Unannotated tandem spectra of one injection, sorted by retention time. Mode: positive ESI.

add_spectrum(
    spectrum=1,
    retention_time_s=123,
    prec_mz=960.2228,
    ions=[
    (339.183, 65.0),
    (340.189, 18.5),
    (341.199, 31.5),
    (357.195, 5.9),
    (622.029, 4.9),
    (644.010, 100.0),
    (645.014, 13.6)
]
)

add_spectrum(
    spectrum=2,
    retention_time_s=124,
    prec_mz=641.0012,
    ions=[
    (327.218, 9.7),
    (339.183, 13.2),
    (341.199, 7.7),
    (366.885, 8.7),
    (427.210, 11.0),
    (582.018, 8.1),
    (602.025, 100.0),
    (603.033, 14.7),
    (641.006, 8.4)
]
)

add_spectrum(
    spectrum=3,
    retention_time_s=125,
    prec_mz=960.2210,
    ions=[
    (339.185, 72.0),
    (340.188, 9.7),
    (341.200, 32.3),
    (342.204, 10.5),
    (343.211, 10.4),
    (357.196, 12.3),
    (644.010, 100.0),
    (645.012, 6.5)
]
)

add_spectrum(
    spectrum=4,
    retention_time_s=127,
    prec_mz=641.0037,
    ions=[
    (100.974, 15.4),
    (288.916, 13.3),
    (327.223, 17.6),
    (466.915, 11.7),
    (484.873, 11.7),
    (518.010, 11.5),
    (519.985, 12.7),
    (582.021, 20.6),
    (602.019, 100.0),
    (640.999, 19.5)
]
)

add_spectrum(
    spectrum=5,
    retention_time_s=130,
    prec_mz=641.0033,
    ions=[
    (158.945, 9.7),
    (325.204, 10.3),
    (431.828, 10.6),
    (436.976, 10.1),
    (539.994, 10.1),
    (582.021, 10.6),
    (602.020, 100.0),
    (622.031, 12.4),
    (631.007, 13.5)
]
)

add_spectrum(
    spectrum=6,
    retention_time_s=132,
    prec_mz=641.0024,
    ions=[
    (325.202, 16.6),
    (327.202, 13.0),
    (339.181, 12.0),
    (341.198, 10.5),
    (502.857, 11.3),
    (540.003, 18.9),
    (602.023, 100.0),
    (603.041, 11.4),
    (622.028, 25.5),
    (637.974, 11.0)
]
)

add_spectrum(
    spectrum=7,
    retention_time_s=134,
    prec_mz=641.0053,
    ions=[
    (262.911, 15.1),
    (325.203, 43.7),
    (341.199, 14.3),
    (402.329, 12.8),
    (582.000, 22.4),
    (602.022, 100.0),
    (622.054, 26.5),
    (640.996, 14.7)
]
)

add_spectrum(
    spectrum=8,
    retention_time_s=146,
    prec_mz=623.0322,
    ions=[
    (393.964, 18.3),
    (413.970, 13.2),
    (415.966, 12.5),
    (455.982, 19.3),
    (475.991, 19.1),
    (477.985, 30.6),
    (540.004, 83.1),
    (541.007, 10.0),
    (558.016, 26.4),
    (623.031, 100.0)
]
)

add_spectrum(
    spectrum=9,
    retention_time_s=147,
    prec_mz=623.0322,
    ions=[
    (331.944, 9.5),
    (393.963, 18.8),
    (413.971, 11.5),
    (415.967, 10.8),
    (455.982, 17.1),
    (475.989, 19.1),
    (477.985, 31.4),
    (540.004, 79.6),
    (558.016, 27.5),
    (623.032, 100.0)
]
)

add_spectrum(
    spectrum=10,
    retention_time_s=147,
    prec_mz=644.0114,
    ions=[
    (304.901, 5.7),
    (325.210, 5.1),
    (341.192, 6.2),
    (455.981, 5.2),
    (539.999, 5.1),
    (602.020, 29.0),
    (603.029, 6.2),
    (619.967, 6.6),
    (622.020, 4.9),
    (644.010, 100.0)
]
)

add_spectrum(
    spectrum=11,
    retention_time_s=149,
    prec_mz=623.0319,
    ions=[
    (331.944, 10.8),
    (393.964, 21.1),
    (413.970, 13.5),
    (415.966, 14.5),
    (455.983, 18.7),
    (475.990, 23.0),
    (477.985, 36.8),
    (540.004, 91.1),
    (558.016, 29.0),
    (623.032, 100.0)
]
)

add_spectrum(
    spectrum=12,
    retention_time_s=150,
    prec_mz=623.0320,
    ions=[
    (393.965, 18.2),
    (413.970, 11.0),
    (415.966, 10.5),
    (455.984, 16.6),
    (475.990, 18.4),
    (477.985, 31.9),
    (540.004, 83.2),
    (541.008, 10.8),
    (558.014, 28.0),
    (623.032, 100.0)
]
)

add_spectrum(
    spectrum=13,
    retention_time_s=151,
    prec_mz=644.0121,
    ions=[
    (325.206, 6.6),
    (388.892, 5.8),
    (468.904, 5.9),
    (496.883, 6.0),
    (519.963, 6.7),
    (582.026, 11.3),
    (602.019, 29.1),
    (603.026, 7.1),
    (622.032, 13.4),
    (644.015, 100.0)
]
)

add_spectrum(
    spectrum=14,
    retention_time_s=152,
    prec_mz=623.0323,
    ions=[
    (393.964, 18.2),
    (413.971, 10.3),
    (415.967, 11.6),
    (455.983, 17.9),
    (475.989, 19.3),
    (477.984, 31.4),
    (540.004, 85.5),
    (541.006, 10.1),
    (558.015, 26.8),
    (623.032, 100.0)
]
)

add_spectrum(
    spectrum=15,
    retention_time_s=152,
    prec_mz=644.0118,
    ions=[
    (368.047, 5.4),
    (390.986, 5.3),
    (538.013, 5.2),
    (602.024, 33.0),
    (603.024, 9.3),
    (604.037, 6.8),
    (622.029, 7.3),
    (644.011, 100.0)
]
)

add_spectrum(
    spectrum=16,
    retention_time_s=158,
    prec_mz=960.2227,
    ions=[
    (339.184, 67.2),
    (340.185, 13.0),
    (341.195, 24.4),
    (342.202, 12.2),
    (343.223, 7.3),
    (357.196, 19.3),
    (644.009, 100.0),
    (645.010, 9.6),
    (646.011, 4.8)
]
)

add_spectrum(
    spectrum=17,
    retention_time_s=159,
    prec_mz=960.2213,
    ions=[
    (339.182, 61.1),
    (340.185, 9.5),
    (341.199, 31.1),
    (343.215, 5.9),
    (357.196, 11.1),
    (644.011, 100.0),
    (645.014, 16.5)
]
)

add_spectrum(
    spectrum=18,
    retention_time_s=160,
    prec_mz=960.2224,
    ions=[
    (339.183, 60.8),
    (340.188, 15.7),
    (341.198, 22.3),
    (342.202, 7.1),
    (343.222, 4.9),
    (357.198, 9.5),
    (358.192, 6.1),
    (622.030, 4.3),
    (644.011, 100.0),
    (645.009, 18.5)
]
)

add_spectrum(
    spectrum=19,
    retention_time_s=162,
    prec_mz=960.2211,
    ions=[
    (339.184, 58.4),
    (340.189, 15.9),
    (341.199, 37.3),
    (342.198, 14.5),
    (343.217, 8.4),
    (357.193, 11.9),
    (644.010, 100.0),
    (645.013, 18.4)
]
)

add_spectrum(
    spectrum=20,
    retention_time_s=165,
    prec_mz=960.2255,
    ions=[
    (339.184, 66.8),
    (340.187, 9.4),
    (341.199, 34.1),
    (342.202, 8.1),
    (357.191, 6.1),
    (622.033, 4.0),
    (644.012, 100.0),
    (645.010, 21.3),
    (646.026, 4.4)
]
)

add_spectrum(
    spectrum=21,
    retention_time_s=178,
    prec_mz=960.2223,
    ions=[
    (339.184, 41.8),
    (340.184, 14.2),
    (341.200, 32.4),
    (342.197, 6.3),
    (357.196, 9.4),
    (622.023, 5.2),
    (644.010, 100.0),
    (645.013, 13.6)
]
)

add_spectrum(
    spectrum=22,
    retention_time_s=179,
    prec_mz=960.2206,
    ions=[
    (339.184, 64.5),
    (340.186, 12.5),
    (341.198, 46.7),
    (343.213, 4.5),
    (357.190, 11.9),
    (358.198, 4.5),
    (622.026, 5.4),
    (644.012, 100.0),
    (645.013, 9.4)
]
)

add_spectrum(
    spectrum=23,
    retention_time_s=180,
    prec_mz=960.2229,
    ions=[
    (339.182, 53.2),
    (340.190, 8.9),
    (341.200, 23.9),
    (342.199, 7.0),
    (344.216, 4.3),
    (357.192, 7.0),
    (358.198, 5.0),
    (644.012, 100.0),
    (645.018, 14.2)
]
)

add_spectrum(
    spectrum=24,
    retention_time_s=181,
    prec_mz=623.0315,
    ions=[
    (331.944, 10.1),
    (393.963, 17.5),
    (413.971, 13.0),
    (415.966, 11.2),
    (455.982, 15.8),
    (475.990, 19.0),
    (477.985, 30.4),
    (540.004, 80.9),
    (558.015, 27.9),
    (623.032, 100.0)
]
)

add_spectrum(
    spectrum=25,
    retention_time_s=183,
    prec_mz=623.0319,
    ions=[
    (331.944, 9.9),
    (393.964, 17.8),
    (413.970, 12.7),
    (415.965, 10.9),
    (455.983, 15.7),
    (475.989, 18.8),
    (477.985, 31.3),
    (540.004, 80.9),
    (558.015, 26.8),
    (623.032, 100.0)
]
)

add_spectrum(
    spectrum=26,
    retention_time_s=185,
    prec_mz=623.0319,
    ions=[
    (331.944, 10.6),
    (393.964, 23.1),
    (413.970, 13.5),
    (415.965, 11.6),
    (455.983, 19.9),
    (475.991, 22.2),
    (477.985, 35.2),
    (540.004, 94.6),
    (558.015, 29.7),
    (623.032, 100.0)
]
)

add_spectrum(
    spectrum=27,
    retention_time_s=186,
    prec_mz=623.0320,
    ions=[
    (393.964, 19.3),
    (413.971, 12.3),
    (415.966, 11.8),
    (455.982, 17.1),
    (475.990, 19.3),
    (477.986, 31.6),
    (540.004, 84.7),
    (541.007, 10.6),
    (558.015, 27.7),
    (623.031, 100.0)
]
)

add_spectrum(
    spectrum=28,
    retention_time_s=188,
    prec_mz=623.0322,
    ions=[
    (393.964, 19.0),
    (413.971, 12.1),
    (415.967, 14.0),
    (455.983, 18.0),
    (475.991, 18.5),
    (477.985, 33.0),
    (540.005, 87.4),
    (541.007, 9.6),
    (558.016, 28.1),
    (623.032, 100.0)
]
)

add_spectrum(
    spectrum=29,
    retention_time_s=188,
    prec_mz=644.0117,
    ions=[
    (304.902, 6.1),
    (327.184, 10.1),
    (328.215, 5.6),
    (391.043, 7.8),
    (500.941, 5.7),
    (602.016, 19.0),
    (603.019, 6.6),
    (622.056, 5.9),
    (641.000, 8.2),
    (644.010, 100.0)
]
)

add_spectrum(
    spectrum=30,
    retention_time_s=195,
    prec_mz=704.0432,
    ions=[
    (348.923, 12.8),
    (350.921, 24.2),
    (427.844, 32.5),
    (429.842, 100.0),
    (430.843, 10.4),
    (431.840, 75.6),
    (432.845, 6.4),
    (433.837, 17.8),
    (644.011, 21.9),
    (704.045, 14.6)
]
)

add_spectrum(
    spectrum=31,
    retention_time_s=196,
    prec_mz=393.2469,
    ions=[
    (100.084, 100.0),
    (138.068, 18.5),
    (154.101, 28.3),
    (170.096, 48.5),
    (186.130, 11.0),
    (188.033, 82.2),
    (189.038, 18.2),
    (205.064, 12.7),
    (292.172, 5.5),
    (317.984, 5.1)
]
)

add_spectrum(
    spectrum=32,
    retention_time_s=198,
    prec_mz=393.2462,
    ions=[
    (100.084, 100.0),
    (101.088, 14.9),
    (138.067, 23.4),
    (154.098, 10.5),
    (170.096, 70.0),
    (186.129, 10.8),
    (188.033, 95.3),
    (189.038, 14.5),
    (205.062, 18.8),
    (260.159, 7.9)
]
)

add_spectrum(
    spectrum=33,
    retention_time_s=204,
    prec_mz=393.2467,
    ions=[
    (100.083, 24.8),
    (114.101, 57.4),
    (124.050, 14.2),
    (138.068, 15.5),
    (154.102, 16.4),
    (156.080, 15.3),
    (170.096, 29.8),
    (188.035, 100.0),
    (189.035, 13.2),
    (205.061, 17.3)
]
)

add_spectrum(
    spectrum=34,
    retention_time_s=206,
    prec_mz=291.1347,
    ions=[
    (97.966, 6.1),
    (115.935, 12.9),
    (115.974, 7.4),
    (117.971, 6.1),
    (136.950, 16.1),
    (159.060, 6.3),
    (163.092, 11.3),
    (207.094, 5.8),
    (232.911, 6.2),
    (291.135, 100.0)
]
)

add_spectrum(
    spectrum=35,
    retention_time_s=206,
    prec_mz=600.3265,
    ions=[
    (140.083, 100.0),
    (150.069, 77.0),
    (168.081, 71.0),
    (178.067, 19.0),
    (251.125, 15.8),
    (325.145, 14.3),
    (436.237, 14.2),
    (438.247, 12.0),
    (526.791, 13.9),
    (527.292, 12.4)
]
)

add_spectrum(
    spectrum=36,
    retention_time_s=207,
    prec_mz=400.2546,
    ions=[
    (114.102, 100.0),
    (115.105, 8.6),
    (138.068, 17.0),
    (154.101, 19.8),
    (170.097, 43.0),
    (186.130, 8.4),
    (188.034, 74.1),
    (189.038, 8.6),
    (205.062, 12.5)
]
)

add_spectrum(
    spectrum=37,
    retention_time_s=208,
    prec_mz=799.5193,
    ions=[
    (114.102, 100.0),
    (188.034, 44.9),
    (205.062, 90.8),
    (374.182, 19.1),
    (496.259, 19.0),
    (559.330, 42.3),
    (767.493, 90.2),
    (768.495, 48.7),
    (769.494, 15.8),
    (799.518, 60.3)
]
)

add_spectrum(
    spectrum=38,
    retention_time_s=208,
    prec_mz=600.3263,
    ions=[
    (70.033, 20.2),
    (140.084, 100.0),
    (150.069, 72.4),
    (168.081, 69.5),
    (178.068, 20.8),
    (251.124, 19.2),
    (325.145, 16.7),
    (436.240, 14.9),
    (507.772, 10.7),
    (526.787, 18.9)
]
)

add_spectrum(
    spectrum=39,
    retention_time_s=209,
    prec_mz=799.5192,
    ions=[
    (114.102, 100.0),
    (188.034, 41.3),
    (205.062, 75.5),
    (374.182, 18.6),
    (496.259, 19.8),
    (559.329, 35.0),
    (560.332, 13.4),
    (767.493, 76.4),
    (768.498, 41.2),
    (799.519, 47.8)
]
)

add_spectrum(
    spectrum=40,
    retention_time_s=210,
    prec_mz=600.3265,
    ions=[
    (120.054, 13.9),
    (140.084, 100.0),
    (141.087, 13.1),
    (150.069, 82.8),
    (168.082, 93.8),
    (178.066, 12.9),
    (251.126, 13.5),
    (438.247, 19.5),
    (526.789, 17.9),
    (600.329, 11.7)
]
)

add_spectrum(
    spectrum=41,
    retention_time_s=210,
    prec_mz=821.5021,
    ions=[
    (140.084, 0.9),
    (301.054, 0.9),
    (529.752, 0.8),
    (750.408, 0.9),
    (821.503, 100.0)
]
)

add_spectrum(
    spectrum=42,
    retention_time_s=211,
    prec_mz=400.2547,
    ions=[
    (114.102, 100.0),
    (115.105, 10.7),
    (138.068, 17.1),
    (154.101, 17.9),
    (170.097, 41.4),
    (186.129, 6.8),
    (188.034, 61.6),
    (189.036, 10.6),
    (205.062, 11.2),
    (260.149, 4.1)
]
)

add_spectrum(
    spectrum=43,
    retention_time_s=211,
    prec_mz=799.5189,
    ions=[
    (114.102, 98.8),
    (188.034, 52.1),
    (205.062, 100.0),
    (374.181, 17.6),
    (496.261, 17.5),
    (559.330, 40.7),
    (767.494, 90.4),
    (768.492, 51.9),
    (769.496, 17.8),
    (799.519, 51.2)
]
)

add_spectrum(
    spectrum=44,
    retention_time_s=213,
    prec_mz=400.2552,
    ions=[
    (114.102, 100.0),
    (115.105, 10.5),
    (138.067, 15.4),
    (154.100, 15.8),
    (170.097, 50.9),
    (186.128, 9.9),
    (188.034, 67.4),
    (189.038, 8.8),
    (205.063, 14.0),
    (277.094, 17.4)
]
)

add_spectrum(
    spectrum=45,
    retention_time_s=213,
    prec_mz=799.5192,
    ions=[
    (114.102, 100.0),
    (188.034, 38.1),
    (205.062, 71.0),
    (206.065, 12.4),
    (496.265, 13.6),
    (559.325, 31.3),
    (560.332, 14.8),
    (767.494, 77.9),
    (768.494, 45.2),
    (799.515, 44.8)
]
)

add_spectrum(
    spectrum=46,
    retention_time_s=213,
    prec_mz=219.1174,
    ions=[
    (73.994, 10.1),
    (84.932, 6.2),
    (86.067, 100.0),
    (87.072, 5.2),
    (99.946, 6.2),
    (105.043, 11.2),
    (126.067, 4.6),
    (130.060, 8.5),
    (130.977, 6.0),
    (156.038, 5.0)
]
)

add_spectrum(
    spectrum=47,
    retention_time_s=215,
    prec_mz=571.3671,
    ions=[
    (197.108, 100.0),
    (198.111, 11.7),
    (297.168, 35.5),
    (298.168, 7.1)
]
)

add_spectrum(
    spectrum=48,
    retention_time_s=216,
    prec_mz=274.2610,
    ions=[
    (86.066, 29.5),
    (88.048, 4.3),
    (102.064, 3.7),
    (106.059, 7.1),
    (136.949, 4.3),
    (158.908, 4.4),
    (170.936, 6.3),
    (175.125, 8.1),
    (256.249, 14.4),
    (274.262, 100.0)
]
)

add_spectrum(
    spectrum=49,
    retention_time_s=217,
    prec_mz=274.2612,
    ions=[
    (84.930, 6.9),
    (86.066, 17.9),
    (88.046, 9.3),
    (102.064, 9.9),
    (106.057, 8.7),
    (175.125, 11.0),
    (230.231, 12.4),
    (250.929, 6.1),
    (256.249, 26.1),
    (274.262, 100.0)
]
)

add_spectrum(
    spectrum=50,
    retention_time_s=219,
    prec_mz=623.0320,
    ions=[
    (331.944, 10.8),
    (393.964, 17.6),
    (413.970, 10.7),
    (415.967, 11.2),
    (455.982, 14.3),
    (475.990, 17.0),
    (477.985, 30.4),
    (540.003, 79.5),
    (558.016, 26.2),
    (623.032, 100.0)
]
)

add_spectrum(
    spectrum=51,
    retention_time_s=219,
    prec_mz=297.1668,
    ions=[
    (105.043, 11.3),
    (107.057, 4.4),
    (131.063, 6.9),
    (145.079, 4.1),
    (157.079, 4.3),
    (158.905, 4.5),
    (197.107, 100.0),
    (232.913, 11.6)
]
)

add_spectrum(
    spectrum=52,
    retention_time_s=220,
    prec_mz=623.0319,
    ions=[
    (331.944, 10.6),
    (393.964, 18.6),
    (413.970, 10.8),
    (415.966, 11.7),
    (455.982, 14.0),
    (475.990, 16.8),
    (477.986, 31.6),
    (540.004, 79.4),
    (558.014, 27.3),
    (623.032, 100.0)
]
)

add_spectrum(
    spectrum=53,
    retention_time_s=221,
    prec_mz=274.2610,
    ions=[
    (70.034, 2.8),
    (86.065, 7.0),
    (88.046, 10.7),
    (102.062, 3.3),
    (106.059, 6.8),
    (130.062, 3.0),
    (152.921, 3.1),
    (256.250, 18.6),
    (257.252, 2.7),
    (274.261, 100.0)
]
)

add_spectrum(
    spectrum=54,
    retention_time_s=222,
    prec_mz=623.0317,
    ions=[
    (393.963, 19.3),
    (413.970, 12.9),
    (415.966, 11.9),
    (455.981, 17.9),
    (475.990, 21.2),
    (477.986, 32.1),
    (540.004, 82.1),
    (541.006, 9.4),
    (558.015, 27.4),
    (623.031, 100.0)
]
)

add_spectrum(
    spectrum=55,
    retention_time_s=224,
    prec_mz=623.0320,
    ions=[
    (331.944, 10.8),
    (393.964, 17.3),
    (413.970, 10.8),
    (415.967, 11.2),
    (455.984, 13.9),
    (475.989, 16.8),
    (477.985, 31.1),
    (540.004, 81.5),
    (558.014, 26.9),
    (623.032, 100.0)
]
)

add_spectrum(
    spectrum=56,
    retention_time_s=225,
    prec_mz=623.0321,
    ions=[
    (393.963, 17.2),
    (413.969, 11.7),
    (415.966, 10.9),
    (455.982, 14.6),
    (475.989, 17.4),
    (477.986, 30.6),
    (540.004, 80.4),
    (541.006, 9.6),
    (558.014, 26.6),
    (623.032, 100.0)
]
)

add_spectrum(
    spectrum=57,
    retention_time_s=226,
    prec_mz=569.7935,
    ions=[
    (140.084, 100.0),
    (150.069, 51.2),
    (168.081, 79.4),
    (170.075, 24.7),
    (215.101, 31.9),
    (223.129, 15.1),
    (251.125, 22.5),
    (334.166, 21.1),
    (417.206, 37.3),
    (436.237, 24.4)
]
)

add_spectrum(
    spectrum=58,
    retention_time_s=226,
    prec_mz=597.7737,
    ions=[
    (150.069, 11.9),
    (308.118, 5.9),
    (446.679, 7.9),
    (496.215, 4.9),
    (505.218, 100.0),
    (505.719, 62.6),
    (506.220, 20.0),
    (506.720, 5.2),
    (597.772, 28.8)
]
)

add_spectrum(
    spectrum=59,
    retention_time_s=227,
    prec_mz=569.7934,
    ions=[
    (140.083, 100.0),
    (150.069, 60.3),
    (168.081, 98.3),
    (170.076, 18.7),
    (215.101, 33.8),
    (243.098, 20.0),
    (251.124, 15.8),
    (334.167, 21.2),
    (417.207, 42.5),
    (436.237, 26.3)
]
)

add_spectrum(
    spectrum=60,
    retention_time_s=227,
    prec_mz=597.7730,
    ions=[
    (150.069, 15.6),
    (308.118, 6.6),
    (446.676, 6.9),
    (447.178, 5.3),
    (496.214, 6.5),
    (505.218, 100.0),
    (505.720, 63.7),
    (506.221, 23.8),
    (506.720, 5.1),
    (597.774, 29.1)
]
)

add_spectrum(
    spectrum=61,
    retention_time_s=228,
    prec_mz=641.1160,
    ions=[
    (171.986, 21.1),
    (178.013, 10.9),
    (182.007, 11.0),
    (189.998, 59.4),
    (196.025, 54.8),
    (200.019, 26.0),
    (210.041, 100.0),
    (214.036, 75.3),
    (215.039, 9.9),
    (228.053, 46.4)
]
)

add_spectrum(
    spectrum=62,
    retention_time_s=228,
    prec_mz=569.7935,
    ions=[
    (140.083, 100.0),
    (150.069, 68.6),
    (168.081, 92.2),
    (170.076, 25.3),
    (215.101, 43.2),
    (243.098, 23.7),
    (251.124, 23.2),
    (334.166, 19.5),
    (417.207, 45.4),
    (436.238, 28.1)
]
)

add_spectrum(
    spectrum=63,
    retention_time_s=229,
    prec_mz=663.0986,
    ions=[
    (211.982, 11.1),
    (438.106, 100.0),
    (439.110, 22.8),
    (440.104, 30.8),
    (567.099, 6.9),
    (627.121, 95.1),
    (628.125, 27.1),
    (629.119, 37.7),
    (630.122, 6.5),
    (663.100, 25.8)
]
)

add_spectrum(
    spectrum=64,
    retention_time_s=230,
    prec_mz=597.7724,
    ions=[
    (150.069, 15.6),
    (308.115, 7.7),
    (446.677, 6.2),
    (496.211, 7.6),
    (496.715, 5.1),
    (505.218, 100.0),
    (505.720, 60.6),
    (506.221, 22.5),
    (506.722, 5.5),
    (597.772, 35.4)
]
)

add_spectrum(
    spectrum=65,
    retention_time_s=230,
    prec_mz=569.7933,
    ions=[
    (140.084, 99.4),
    (150.069, 62.2),
    (168.081, 100.0),
    (170.076, 24.5),
    (215.101, 33.1),
    (243.098, 17.3),
    (295.153, 18.6),
    (334.165, 19.9),
    (417.208, 36.5),
    (436.237, 26.0)
]
)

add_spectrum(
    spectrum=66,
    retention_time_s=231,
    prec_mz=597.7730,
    ions=[
    (150.069, 12.7),
    (308.116, 8.8),
    (446.676, 6.1),
    (447.179, 5.7),
    (496.214, 10.0),
    (496.714, 7.0),
    (505.217, 100.0),
    (505.719, 71.4),
    (506.221, 21.4),
    (597.776, 21.5)
]
)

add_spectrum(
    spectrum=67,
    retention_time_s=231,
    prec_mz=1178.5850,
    ions=[
    (230.060, 2.7),
    (308.152, 2.4),
    (420.186, 2.2),
    (464.123, 2.4),
    (466.106, 2.4),
    (580.332, 3.5),
    (993.475, 15.5),
    (994.485, 11.2),
    (995.467, 4.6),
    (1178.583, 100.0)
]
)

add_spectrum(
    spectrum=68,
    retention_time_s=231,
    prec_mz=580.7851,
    ions=[
    (70.035, 21.5),
    (140.084, 95.8),
    (150.069, 100.0),
    (168.080, 90.4),
    (215.101, 56.2),
    (243.097, 18.5),
    (251.125, 26.2),
    (334.163, 16.9),
    (417.210, 44.6),
    (435.214, 17.6)
]
)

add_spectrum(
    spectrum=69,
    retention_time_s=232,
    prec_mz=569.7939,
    ions=[
    (70.034, 20.8),
    (140.084, 100.0),
    (150.069, 65.0),
    (168.081, 72.8),
    (170.077, 21.5),
    (215.101, 24.0),
    (251.121, 16.0),
    (334.165, 18.0),
    (417.208, 38.7),
    (436.237, 26.5)
]
)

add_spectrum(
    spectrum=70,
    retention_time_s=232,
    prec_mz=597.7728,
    ions=[
    (140.084, 8.9),
    (150.067, 12.2),
    (308.120, 10.1),
    (446.677, 8.5),
    (447.177, 8.8),
    (496.214, 9.1),
    (505.218, 100.0),
    (505.719, 49.1),
    (506.219, 15.9),
    (597.772, 41.3)
]
)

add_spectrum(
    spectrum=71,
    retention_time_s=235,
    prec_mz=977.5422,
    ions=[
    (243.098, 29.6),
    (279.158, 12.1),
    (308.149, 38.8),
    (326.161, 50.1),
    (404.190, 100.0),
    (405.193, 16.2),
    (439.249, 45.8),
    (818.448, 21.5),
    (959.527, 23.7),
    (960.536, 13.1)
]
)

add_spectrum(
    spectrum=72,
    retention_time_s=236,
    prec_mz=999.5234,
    ions=[
    (233.072, 0.9),
    (420.174, 1.4),
    (467.287, 1.0),
    (586.267, 1.1),
    (937.498, 1.0),
    (955.499, 3.0),
    (956.497, 3.9),
    (981.511, 2.9),
    (982.512, 2.0),
    (999.526, 100.0)
]
)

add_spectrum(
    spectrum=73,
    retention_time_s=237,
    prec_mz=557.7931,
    ions=[
    (142.063, 24.3),
    (142.099, 32.7),
    (150.069, 100.0),
    (170.077, 45.4),
    (170.096, 49.6),
    (215.102, 35.5),
    (243.098, 16.6),
    (250.105, 19.6),
    (391.191, 41.8),
    (419.223, 26.0)
]
)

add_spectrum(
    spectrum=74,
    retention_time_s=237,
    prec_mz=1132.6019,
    ions=[
    (150.069, 22.4),
    (215.102, 18.0),
    (243.098, 42.5),
    (412.238, 20.7),
    (420.186, 100.0),
    (421.189, 26.8),
    (503.226, 13.9),
    (578.318, 15.7),
    (1114.590, 37.5),
    (1115.594, 23.1)
]
)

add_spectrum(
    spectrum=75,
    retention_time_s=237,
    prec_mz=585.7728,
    ions=[
    (150.069, 29.5),
    (308.117, 12.6),
    (447.685, 10.2),
    (492.210, 17.0),
    (492.711, 10.3),
    (497.220, 8.6),
    (506.225, 100.0),
    (506.728, 59.0),
    (507.227, 20.2),
    (585.772, 34.3)
]
)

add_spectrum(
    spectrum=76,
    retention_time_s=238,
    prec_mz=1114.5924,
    ions=[
    (150.068, 32.4),
    (215.103, 24.6),
    (243.098, 49.6),
    (409.203, 13.4),
    (412.238, 24.5),
    (420.185, 100.0),
    (421.187, 28.1),
    (503.227, 13.0),
    (578.319, 13.9),
    (1114.594, 29.0)
]
)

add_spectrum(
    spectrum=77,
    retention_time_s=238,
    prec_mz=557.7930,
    ions=[
    (142.100, 38.4),
    (150.069, 100.0),
    (170.076, 39.6),
    (170.097, 61.8),
    (197.111, 18.7),
    (215.103, 22.1),
    (215.120, 26.1),
    (250.103, 18.9),
    (295.154, 19.4),
    (391.191, 48.5)
]
)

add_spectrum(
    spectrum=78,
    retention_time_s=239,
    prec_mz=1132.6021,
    ions=[
    (150.070, 26.2),
    (215.101, 17.2),
    (243.098, 39.1),
    (391.192, 10.7),
    (412.239, 24.0),
    (420.185, 100.0),
    (421.189, 20.4),
    (503.228, 11.6),
    (1114.591, 27.7),
    (1115.594, 22.4)
]
)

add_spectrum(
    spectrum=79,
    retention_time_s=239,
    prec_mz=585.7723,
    ions=[
    (140.084, 100.0),
    (150.069, 46.8),
    (168.081, 83.7),
    (215.100, 32.6),
    (243.098, 18.0),
    (417.206, 30.8),
    (436.238, 23.5),
    (506.227, 33.9),
    (506.727, 27.2),
    (585.772, 25.0)
]
)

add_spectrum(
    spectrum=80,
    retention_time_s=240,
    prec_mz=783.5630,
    ions=[
    (382.247, 1.5),
    (382.751, 0.8),
    (391.254, 1.7),
    (391.756, 0.9),
    (400.260, 3.3),
    (400.760, 2.2),
    (780.551, 0.9),
    (781.052, 1.1),
    (781.553, 0.8),
    (783.563, 100.0)
]
)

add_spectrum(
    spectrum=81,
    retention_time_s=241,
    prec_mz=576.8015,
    ions=[
    (140.083, 100.0),
    (150.069, 57.6),
    (168.081, 95.9),
    (170.075, 18.8),
    (215.101, 35.4),
    (243.098, 15.2),
    (251.125, 20.4),
    (334.166, 20.0),
    (417.208, 43.9),
    (436.239, 31.7)
]
)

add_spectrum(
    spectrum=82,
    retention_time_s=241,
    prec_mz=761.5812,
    ions=[
    (121.076, 47.6),
    (135.093, 62.4),
    (147.094, 64.2),
    (173.112, 47.8),
    (327.221, 50.1),
    (345.232, 57.9),
    (599.483, 51.6),
    (617.493, 100.0),
    (635.504, 65.5),
    (671.526, 51.7)
]
)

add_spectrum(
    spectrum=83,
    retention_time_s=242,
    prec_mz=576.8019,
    ions=[
    (140.084, 100.0),
    (150.069, 63.7),
    (168.081, 95.6),
    (170.077, 18.3),
    (215.101, 38.4),
    (243.097, 19.3),
    (251.124, 19.5),
    (334.166, 20.9),
    (417.208, 34.9),
    (436.237, 26.0)
]
)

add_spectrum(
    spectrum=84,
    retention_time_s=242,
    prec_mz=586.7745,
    ions=[
    (140.084, 100.0),
    (150.069, 19.6),
    (168.082, 91.8),
    (170.077, 19.0),
    (184.033, 26.8),
    (215.100, 39.3),
    (243.097, 18.4),
    (334.166, 19.1),
    (417.207, 40.8),
    (436.240, 25.4)
]
)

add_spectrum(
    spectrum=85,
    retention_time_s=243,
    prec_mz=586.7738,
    ions=[
    (140.084, 100.0),
    (168.081, 81.8),
    (170.076, 23.4),
    (184.033, 29.5),
    (215.101, 39.8),
    (243.098, 19.2),
    (251.124, 22.9),
    (334.165, 18.0),
    (417.207, 38.1),
    (436.239, 23.8)
]
)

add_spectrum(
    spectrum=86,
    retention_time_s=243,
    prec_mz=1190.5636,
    ions=[
    (140.084, 27.1),
    (168.082, 60.1),
    (243.097, 24.6),
    (334.165, 33.5),
    (436.238, 100.0),
    (454.149, 50.4),
    (602.320, 21.5),
    (1172.554, 44.1),
    (1173.562, 32.3),
    (1174.553, 26.9)
]
)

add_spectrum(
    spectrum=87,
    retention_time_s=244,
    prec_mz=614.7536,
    ions=[
    (140.084, 9.1),
    (184.034, 10.6),
    (344.137, 6.6),
    (513.194, 7.2),
    (522.198, 100.0),
    (522.701, 64.0),
    (523.199, 52.9),
    (523.699, 22.6),
    (524.198, 10.6),
    (614.754, 29.3)
]
)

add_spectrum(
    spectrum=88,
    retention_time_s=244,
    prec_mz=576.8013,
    ions=[
    (140.084, 90.6),
    (150.069, 75.0),
    (168.081, 100.0),
    (169.086, 13.6),
    (170.077, 17.6),
    (215.098, 18.0),
    (243.099, 13.4),
    (334.167, 21.5),
    (417.208, 20.8),
    (436.242, 22.9)
]
)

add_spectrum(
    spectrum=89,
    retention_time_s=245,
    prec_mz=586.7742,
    ions=[
    (70.033, 17.1),
    (140.084, 100.0),
    (150.069, 37.5),
    (168.082, 66.9),
    (170.076, 17.1),
    (184.033, 23.7),
    (215.101, 30.0),
    (243.096, 17.1),
    (334.165, 19.0),
    (417.208, 33.7)
]
)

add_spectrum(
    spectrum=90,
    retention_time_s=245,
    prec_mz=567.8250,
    ions=[
    (136.089, 26.9),
    (140.083, 100.0),
    (150.069, 72.5),
    (168.082, 96.8),
    (181.115, 26.8),
    (186.094, 24.1),
    (295.155, 27.0),
    (334.167, 82.7),
    (415.747, 21.5),
    (436.235, 23.7)
]
)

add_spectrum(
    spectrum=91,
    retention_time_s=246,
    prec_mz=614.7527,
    ions=[
    (140.083, 26.1),
    (150.071, 12.4),
    (511.244, 13.0),
    (520.241, 54.4),
    (520.743, 26.3),
    (521.242, 15.6),
    (522.196, 100.0),
    (522.703, 47.2),
    (523.196, 28.4),
    (614.749, 28.2)
]
)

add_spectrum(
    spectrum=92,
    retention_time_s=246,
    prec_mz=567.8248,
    ions=[
    (140.084, 90.6),
    (150.069, 46.0),
    (168.081, 100.0),
    (181.115, 24.3),
    (251.126, 18.9),
    (334.165, 45.3),
    (335.170, 15.7),
    (436.237, 16.6),
    (447.258, 15.9),
    (465.282, 23.9)
]
)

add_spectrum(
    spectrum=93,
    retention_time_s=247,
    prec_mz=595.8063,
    ions=[
    (140.083, 9.1),
    (150.069, 8.0),
    (168.080, 11.0),
    (274.132, 5.7),
    (503.249, 100.0),
    (503.751, 49.4),
    (504.253, 10.1),
    (505.242, 4.2),
    (595.806, 18.6)
]
)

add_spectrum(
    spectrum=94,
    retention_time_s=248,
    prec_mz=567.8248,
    ions=[
    (140.084, 100.0),
    (150.069, 59.9),
    (168.080, 91.8),
    (181.116, 22.0),
    (186.094, 15.7),
    (251.124, 17.0),
    (295.154, 15.4),
    (334.166, 63.0),
    (335.171, 19.3),
    (465.279, 15.6)
]
)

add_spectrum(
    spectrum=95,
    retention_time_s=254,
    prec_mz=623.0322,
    ions=[
    (393.964, 16.9),
    (413.971, 9.6),
    (415.966, 10.3),
    (455.983, 16.0),
    (475.990, 17.3),
    (477.985, 32.5),
    (540.004, 81.0),
    (541.008, 9.8),
    (558.015, 27.0),
    (623.032, 100.0)
]
)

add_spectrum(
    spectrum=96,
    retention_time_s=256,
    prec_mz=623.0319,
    ions=[
    (331.944, 9.5),
    (393.963, 17.3),
    (413.970, 11.5),
    (415.967, 12.3),
    (455.983, 16.1),
    (475.989, 17.8),
    (477.984, 28.8),
    (540.004, 85.8),
    (558.014, 28.2),
    (623.032, 100.0)
]
)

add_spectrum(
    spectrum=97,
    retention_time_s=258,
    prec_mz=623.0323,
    ions=[
    (331.943, 10.0),
    (393.962, 19.5),
    (413.971, 12.1),
    (415.965, 11.4),
    (455.983, 16.0),
    (475.990, 19.2),
    (477.986, 32.1),
    (540.004, 86.8),
    (558.015, 25.7),
    (623.032, 100.0)
]
)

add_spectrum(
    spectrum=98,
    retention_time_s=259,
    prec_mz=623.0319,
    ions=[
    (331.945, 9.5),
    (393.964, 17.7),
    (413.970, 11.4),
    (415.967, 11.2),
    (455.983, 15.8),
    (475.989, 17.1),
    (477.985, 30.5),
    (540.004, 81.2),
    (558.014, 25.8),
    (623.032, 100.0)
]
)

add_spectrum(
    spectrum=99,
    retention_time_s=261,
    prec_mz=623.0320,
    ions=[
    (393.963, 15.9),
    (413.971, 12.4),
    (415.965, 11.1),
    (455.982, 16.7),
    (475.990, 18.5),
    (477.985, 33.2),
    (540.004, 88.8),
    (541.006, 9.8),
    (558.015, 26.2),
    (623.032, 100.0)
]
)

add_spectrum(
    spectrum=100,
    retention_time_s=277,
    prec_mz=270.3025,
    ions=[
    (102.100, 2.6),
    (132.908, 1.5),
    (136.948, 1.4),
    (154.963, 1.4),
    (186.203, 33.1),
    (187.208, 3.4),
    (270.303, 100.0)
]
)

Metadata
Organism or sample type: Cyanobacteria
Instrument: maXis
Sample: method: C18 reversed phase, ESI, maXis Q-TOF
Project: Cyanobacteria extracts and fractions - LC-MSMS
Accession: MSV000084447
